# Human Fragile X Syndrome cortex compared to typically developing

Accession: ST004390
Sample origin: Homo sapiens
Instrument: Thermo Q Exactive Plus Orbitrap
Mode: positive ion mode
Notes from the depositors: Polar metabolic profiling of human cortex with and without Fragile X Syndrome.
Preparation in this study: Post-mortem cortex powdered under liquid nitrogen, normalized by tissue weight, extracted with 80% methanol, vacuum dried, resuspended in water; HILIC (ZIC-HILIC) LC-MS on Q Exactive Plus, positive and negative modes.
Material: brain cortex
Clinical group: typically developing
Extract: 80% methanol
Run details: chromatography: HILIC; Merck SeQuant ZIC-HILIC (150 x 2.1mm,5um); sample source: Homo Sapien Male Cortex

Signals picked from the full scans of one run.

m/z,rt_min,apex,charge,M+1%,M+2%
230.084,2.04,1.1e5,-,-,-
302.142,2.04,9.9e4,-,-,-
200.128,2.04,9.6e4,-,-,-
200.074,2.07,5.8e5,-,-,-
263.140,2.07,5.5e5,-,-,-
209.138,2.07,5.3e5,-,-,-
149.060,2.07,5.3e5,-,-,-
167.070,2.07,5.2e5,-,-,-
172.133,2.07,4.7e5,-,-,-
198.149,2.07,4.7e5,-,-,-
208.046,2.07,4.4e5,-,-,-
148.043,2.07,4.1e5,-,-,-
122.027,2.07,3.9e5,-,-,-
166.086,2.07,3.8e5,-,-,-
304.158,2.07,3.5e5,-,-,-
257.149,2.07,3.1e5,-,-,-
230.102,2.07,2.6e5,-,-,-
346.132,2.07,2.5e5,-,-,-
272.095,2.07,2.5e5,-,-,-
230.158,2.07,2.5e5,-,-,-
213.076,2.07,2.4e5,-,-,-
470.296,2.07,2.3e5,-,-,-
341.180,2.07,2.2e5,-,-,-
198.058,2.07,2.0e5,-,-,-
328.223,2.07,1.9e5,-,-,-
332.218,2.07,1.9e5,-,-,-
245.149,2.07,1.9e5,-,-,-
248.132,2.07,1.9e5,-,-,-
557.329,2.07,1.8e5,-,-,-
304.056,2.07,1.7e5,-,-,-
388.179,2.07,1.6e5,-,-,-
160.043,2.07,1.5e5,-,-,-
290.106,2.07,1.5e5,-,-,-
399.260,2.07,1.5e5,-,-,-
288.090,2.07,1.4e5,-,-,-
192.159,2.07,1.4e5,-,-,-
304.121,2.07,1.4e5,-,-,-
208.097,2.07,1.4e5,-,-,-
187.144,2.07,1.3e5,-,-,-
228.131,2.07,1.3e5,-,-,-
